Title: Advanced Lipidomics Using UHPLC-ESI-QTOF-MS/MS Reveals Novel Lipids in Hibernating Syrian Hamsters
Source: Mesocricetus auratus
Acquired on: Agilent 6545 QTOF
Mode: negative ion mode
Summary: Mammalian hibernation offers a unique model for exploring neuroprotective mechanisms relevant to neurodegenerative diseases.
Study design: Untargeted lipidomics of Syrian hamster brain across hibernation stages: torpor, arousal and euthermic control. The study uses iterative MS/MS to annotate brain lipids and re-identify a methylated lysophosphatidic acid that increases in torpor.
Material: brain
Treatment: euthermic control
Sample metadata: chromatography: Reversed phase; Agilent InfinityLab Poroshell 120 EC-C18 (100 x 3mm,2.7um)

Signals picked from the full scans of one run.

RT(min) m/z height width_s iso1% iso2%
9.28 974.609 3.7e3 7 67 21
9.28 790.588 3.6e3 6 39 -
9.28 772.589 1.2e3 7 - -
9.29 812.602 6.9e3 9 48 -
9.29 811.606 1.5e3 9 - -
9.30 167.975 1.4e3 37 - -
9.31 724.528 8.3e3 21 46 13
9.31 794.610 1.9e3 6 - -
9.32 581.393 1.5e3 58 - -
9.32 798.576 1.2e3 24 50 -
9.32 1312.054 1.1e3 6 94 55
9.33 647.539 2.5e3 14 - -
9.33 123.968 1.5e3 17 - -
9.34 1548.119 1.1e3 17 - -
9.35 608.524 4.8e3 9 40 -
9.35 846.790 1.6e3 10 - -
9.35 840.710 1.1e3 13 60 -
9.36 740.522 2.4e3 16 47 19
9.36 646.552 1.3e3 10 - -
9.37 579.393 7.0e3 83 - -
9.37 1581.174 2.7e3 12 - -
9.37 590.512 1.1e3 11 - -
9.38 1660.169 4.2e3 13 - -
9.38 843.589 2.0e3 18 - -
9.39 690.507 3.3e3 8 - -
9.39 745.557 1.1e3 16 - -
9.40 847.794 1.1e3 8 - -
9.41 1661.173 3.9e3 13 - -
9.41 772.527 1.9e3 9 - -
9.42 774.542 3.6e3 11 66 -
9.42 744.553 2.6e3 16 - -
9.42 858.548 1.4e3 20 - -
9.42 796.548 1.2e3 29 - -
9.43 815.563 2.7e3 35 - -
9.43 691.510 1.6e3 8 29 -
9.43 521.367 1.0e3 55 - -
9.43 621.473 5.3e3 23 - -
9.43 773.531 9.9e2 8 - -
9.44 580.395 3.3e3 58 - -
9.44 1662.174 2.1e3 13 - -
9.44 903.597 1.9e3 18 32 -
9.44 822.569 1.7e3 12 - -
9.45 814.559 5.7e3 41 - -
9.48 848.541 1.6e3 9 - -
9.48 756.486 1.0e3 22 31 -
9.48 794.549 2.9e3 26 - -
9.48 916.570 1.3e3 19 - -
9.49 1064.599 4.4e3 10 58 19
9.49 922.575 1.6e3 9 51 -
9.51 755.483 2.4e3 20 - -
9.51 751.546 1.6e3 10 - -
9.51 1146.602 1.4e3 8 - -
9.51 859.468 1.4e3 7 47 -
9.53 620.524 1.2e3 10 48 -
9.55 760.527 5.6e3 9 48 15
9.58 1632.117 1.3e3 5 92 54
9.58 1550.115 2.9e3 8 102 54
9.59 622.478 2.0e3 7 - -
9.61 898.536 3.9e3 12 - -
9.61 848.497 1.3e3 13 - -
9.62 1582.083 3.7e3 7 99 -
9.62 666.296 1.2e3 14 - -
9.62 970.531 1.1e3 13 - -
9.63 319.230 1.8e3 19 - -
9.63 644.314 1.1e3 13 32 -
9.63 888.517 1.8e3 11 56 30
9.63 810.603 1.4e3 10 - -
9.63 1576.130 1.2e3 8 - -
9.63 897.539 1.1e3 10 - -
9.64 1604.065 2.8e3 7 96 54
9.64 875.520 2.6e3 6 - -
9.64 807.594 2.1e3 9 61 -
9.64 899.539 1.8e3 12 - -
9.64 894.524 1.3e3 10 46 -
9.65 744.599 4.2e3 9 44 -
9.65 1036.547 3.8e3 13 51 24
9.65 780.575 1.9e3 8 - -
9.65 960.604 1.6e3 10 60 -
9.65 782.572 1.6e3 11 48 -
9.65 804.619 1.3e3 9 52 -
9.66 830.613 1.2e3 7 56 -
9.67 1577.133 1.1e3 10 - -
9.68 875.531 2.0e3 3 - -
9.68 1118.549 1.2e3 15 63 -
9.68 584.293 1.0e3 13 - -
9.68 912.533 9.8e2 12 60 -
9.68 600.547 9.7e2 10 - -
9.69 1530.049 1.0e3 8 87 49
9.70 523.451 2.3e3 9 45 -
9.70 908.624 2.0e3 8 - -
9.72 926.609 7.9e3 16 52 17
9.72 986.620 5.0e3 10 54 24
9.72 1508.067 1.1e3 10 108 -
9.73 1008.610 3.0e3 18 55 -
9.74 847.611 1.3e3 14 - -
9.74 1090.612 1.3e3 17 - -
9.75 880.528 3.9e3 12 51 19
9.75 399.269 2.5e3 184 - -
9.75 736.527 1.3e3 9 51 -
9.76 824.523 1.2e3 9 - -
9.77 799.529 4.8e3 12 32 -
9.77 816.555 3.2e3 11 - -
9.77 962.531 1.5e3 11 56 -
9.77 815.596 9.7e2 8 - -
9.78 870.612 8.1e3 12 23 -
9.78 607.484 1.1e3 9 - -
9.78 848.612 1.0e3 10 47 49
9.80 812.624 1.7e3 11 65 -
9.80 817.557 1.7e3 10 - -
9.82 1032.611 4.7e3 11 61 25
9.82 408.283 1.5e3 53 - -
9.82 654.566 1.2e3 11 - -
9.82 909.486 9.6e2 11 - -
9.83 1196.617 1.0e3 12 44 -
9.83 1114.614 1.8e3 11 71 -
9.84 892.528 1.4e3 36 - -
9.86 876.622 2.1e3 9 49 -
9.86 872.612 1.2e3 11 - -
9.87 147.004 1.4e3 15 - -
9.88 830.530 1.6e3 10 59 -
9.89 151.995 2.6e3 24 - -
9.89 149.978 1.5e3 15 - -
9.90 756.598 4.2e3 10 51 15
9.90 110.007 1.2e3 41 - -
9.91 511.016 1.1e3 13 - -
9.91 806.530 1.0e3 11 46 -
9.92 816.617 1.5e3 10 64 -
9.93 595.540 3.7e3 24 - -
9.93 724.528 4.2e3 10 51 -
9.93 347.010 1.5e3 13 - -
9.93 517.297 9.9e2 14 46 -
9.94 468.281 3.2e3 2 - -
9.94 806.588 2.5e3 13 - -
9.95 172.997 1.0e3 17 - -
9.96 387.025 1.7e3 16 - -
9.96 770.614 1.4e3 23 - -
9.97 791.627 8.6e3 10 51 -
9.97 873.629 2.4e3 10 - -
9.97 223.020 1.0e3 17 - -
9.97 955.633 9.5e2 10 76 -
9.98 895.622 1.9e3 10 33 -
9.98 827.521 1.1e3 8 41 -
9.99 642.299 9.5e2 12 - -
10.00 894.620 2.8e3 12 - -
10.00 596.544 1.6e3 24 - -
10.00 664.281 1.5e3 17 38 -
10.01 906.544 6.5e3 11 54 17
10.01 988.547 2.9e3 11 47 19
10.02 773.577 2.1e3 12 53 -
10.02 821.590 1.5e3 9 - -
10.02 185.081 9.7e2 3 - -
10.03 874.632 2.2e3 15 - -
10.03 1070.549 1.4e3 10 66 -
10.04 827.528 1.2e3 4 - -
10.05 823.560 7.7e3 9 - -
10.05 737.530 1.6e3 12 - -
10.06 715.527 1.7e3 9 - -
10.06 582.279 1.0e3 12 37 -
10.07 875.634 1.3e3 12 - -
10.07 776.551 1.1e3 19 47 -
10.08 614.518 1.7e3 13 28 -
10.08 1510.082 1.6e3 9 77 44
10.08 698.571 1.2e3 11 - -
10.08 1532.065 1.2e3 8 101 -
10.08 1013.550 3.0e3 14 - -
10.08 932.548 2.6e3 15 - -
10.08 644.314 1.2e3 16 - -
10.08 411.277 1.0e3 51 - -
10.08 865.521 9.7e2 12 46 -
10.09 636.536 1.3e3 8 - -
10.09 278.186 1.2e3 28 - -
10.10 736.527 3.5e3 11 - -
10.10 798.600 1.6e3 8 46 -
10.11 931.547 6.8e3 14 - -
10.11 850.545 6.6e3 14 - -
10.11 613.515 4.2e3 12 - -
10.11 874.536 3.9e3 14 49 17
10.11 1534.081 3.2e3 8 - -
10.11 550.519 3.1e3 10 45 12
10.12 586.496 1.4e3 12 37 -
10.12 870.523 1.2e3 14 - -
10.13 1556.065 2.7e3 9 97 47
10.13 851.527 2.5e3 14 53 -
10.13 1535.086 3.2e3 8 52 20
10.13 664.512 1.8e3 12 - -
10.13 864.519 1.8e3 14 - -
10.13 712.526 1.2e3 16 - -
10.13 906.501 9.8e2 8 - -
10.14 1012.547 4.8e3 15 - -
10.14 756.554 1.9e3 12 49 -
10.15 824.498 1.7e3 14 - -
10.15 956.539 1.4e3 15 - -
10.15 1014.551 9.8e2 19 - -
10.15 912.498 9.7e2 16 57 -
10.16 904.618 4.6e3 12 - -
10.17 584.293 1.6e3 14 - -
10.17 906.622 1.1e3 10 - -
10.18 1094.549 2.3e3 17 - -
10.18 642.566 2.0e3 10 53 -
10.18 726.317 1.1e3 16 - -
